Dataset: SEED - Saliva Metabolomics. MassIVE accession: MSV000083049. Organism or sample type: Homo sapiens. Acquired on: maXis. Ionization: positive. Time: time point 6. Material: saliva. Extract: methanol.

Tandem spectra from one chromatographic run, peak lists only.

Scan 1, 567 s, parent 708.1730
86.098; 1 | 120.967; 2 | 125.001; 3 | 150.047; 1 | 164.011; 3 | 184.075; 100 | 185.078; 7 | 223.066; 2 | 224.068; 1 | 300.066; 1 | 301.059; 2 | 343.018; 2 | 355.067; 2 | 356.073; 4 | 357.071; 2 | 358.072; 3 | 359.074; 1 | 523.480; 3 | 549.490; 2 | 571.468; 2 | 706.604; 2 | 708.172; 23

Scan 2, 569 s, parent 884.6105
83.086; 5 | 184.074; 13 | 188.092; 5 | 283.022; 28 | 284.021; 4 | 305.982; 3 | 326.061; 3 | 546.529; 4 | 577.525; 14 | 578.536; 5 | 579.531; 5 | 616.576; 4 | 633.512; 4 | 634.507; 3 | 659.513; 6 | 700.624; 3 | 702.679; 5 | 703.704; 4 | 740.517; 3 | 881.526; 7 | 882.535; 6 | 884.612; 100

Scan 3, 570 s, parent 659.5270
138.056; 5 | 184.074; 4 | 250.255; 5 | 297.247; 3 | 355.290; 15 | 377.267; 4 | 383.317; 4 | 409.332; 3 | 437.365; 6 | 521.459; 8 | 522.455; 4 | 523.472; 7 | 639.610; 4 | 656.620; 3 | 657.532; 4 | 659.524; 100

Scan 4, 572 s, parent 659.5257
184.075; 6 | 250.255; 3 | 355.294; 4 | 356.286; 4 | 437.370; 5 | 459.348; 3 | 521.463; 9 | 522.461; 7 | 523.467; 5 | 543.442; 7 | 659.527; 100

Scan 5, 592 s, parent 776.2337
149.047; 8 | 184.075; 50 | 223.065; 31 | 225.044; 10 | 267.001; 8 | 281.053; 20 | 285.012; 20 | 297.085; 7 | 299.064; 36 | 300.064; 12 | 341.020; 16 | 355.072; 100 | 356.073; 36 | 357.070; 19 | 359.031; 33 | 360.032; 13 | 371.103; 33 | 372.104; 12 | 373.099; 9 | 429.091; 25 | 430.092; 10 | 445.122; 8

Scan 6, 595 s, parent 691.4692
80.948; 32 | 82.946; 14 | 184.077; 30 | 264.269; 12 | 312.293; 6 | 313.274; 7 | 355.289; 7 | 377.269; 7 | 383.321; 14 | 465.037; 8 | 523.478; 12 | 549.493; 13 | 550.497; 6 | 550.529; 10 | 551.490; 8 | 633.506; 100 | 634.515; 51 | 635.507; 10 | 688.424; 16 | 688.498; 8 | 689.425; 8 | 689.569; 7

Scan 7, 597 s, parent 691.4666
80.949; 20 | 82.946; 11 | 109.104; 5 | 184.074; 20 | 264.268; 16 | 265.273; 5 | 313.275; 5 | 355.291; 11 | 383.319; 9 | 405.298; 5 | 523.465; 6 | 524.476; 9 | 546.454; 4 | 549.494; 14 | 550.526; 12 | 631.526; 4 | 633.510; 100 | 634.511; 44 | 635.520; 6 | 688.588; 4 | 689.523; 5

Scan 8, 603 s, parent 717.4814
80.950; 22 | 82.946; 18 | 109.100; 6 | 184.075; 43 | 263.243; 5 | 282.282; 31 | 312.287; 7 | 337.265; 6 | 339.291; 15 | 340.297; 5 | 377.281; 6 | 431.315; 7 | 549.490; 9 | 571.468; 5 | 575.508; 100 | 576.532; 53 | 577.534; 23 | 578.527; 8 | 633.512; 12 | 659.526; 100 | 660.526; 50 | 661.533; 9

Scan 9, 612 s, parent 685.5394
95.085; 3 | 121.104; 5 | 239.238; 5 | 381.305; 3 | 383.324; 7 | 384.320; 3 | 405.301; 3 | 407.323; 12 | 408.320; 4 | 429.299; 6 | 430.306; 4 | 575.499; 4 | 575.517; 5 | 576.505; 7 | 597.483; 9 | 619.529; 19 | 620.532; 7 | 627.538; 3 | 683.425; 3 | 683.634; 4 | 685.540; 100

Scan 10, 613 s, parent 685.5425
81.072; 3 | 95.086; 2 | 263.238; 2 | 303.233; 3 | 381.304; 3 | 383.319; 6 | 405.297; 4 | 407.317; 11 | 408.326; 3 | 409.325; 2 | 429.296; 10 | 430.298; 3 | 575.508; 5 | 576.514; 2 | 597.486; 3 | 598.483; 3 | 619.530; 10 | 620.536; 4 | 683.440; 3 | 683.570; 2 | 683.640; 2 | 685.540; 100

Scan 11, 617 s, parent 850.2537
149.046; 6 | 223.065; 22 | 225.045; 7 | 267.001; 7 | 281.053; 13 | 285.011; 17 | 297.085; 8 | 299.064; 30 | 300.064; 10 | 341.019; 15 | 355.072; 100 | 356.072; 32 | 357.070; 19 | 359.031; 30 | 360.030; 8 | 371.103; 34 | 372.104; 12 | 373.097; 8 | 429.091; 22 | 430.092; 9 | 431.088; 7 | 445.121; 9

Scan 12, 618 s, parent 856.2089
223.064; 16 | 283.047; 11 | 299.065; 23 | 300.067; 10 | 301.057; 9 | 355.071; 46 | 356.071; 37 | 357.069; 48 | 358.069; 17 | 359.028; 11 | 360.027; 9 | 361.027; 15 | 371.104; 12 | 372.101; 9 | 373.100; 13 | 374.101; 10 | 430.093; 9 | 431.089; 11 | 447.117; 9 | 685.539; 29 | 686.544; 19 | 856.208; 100
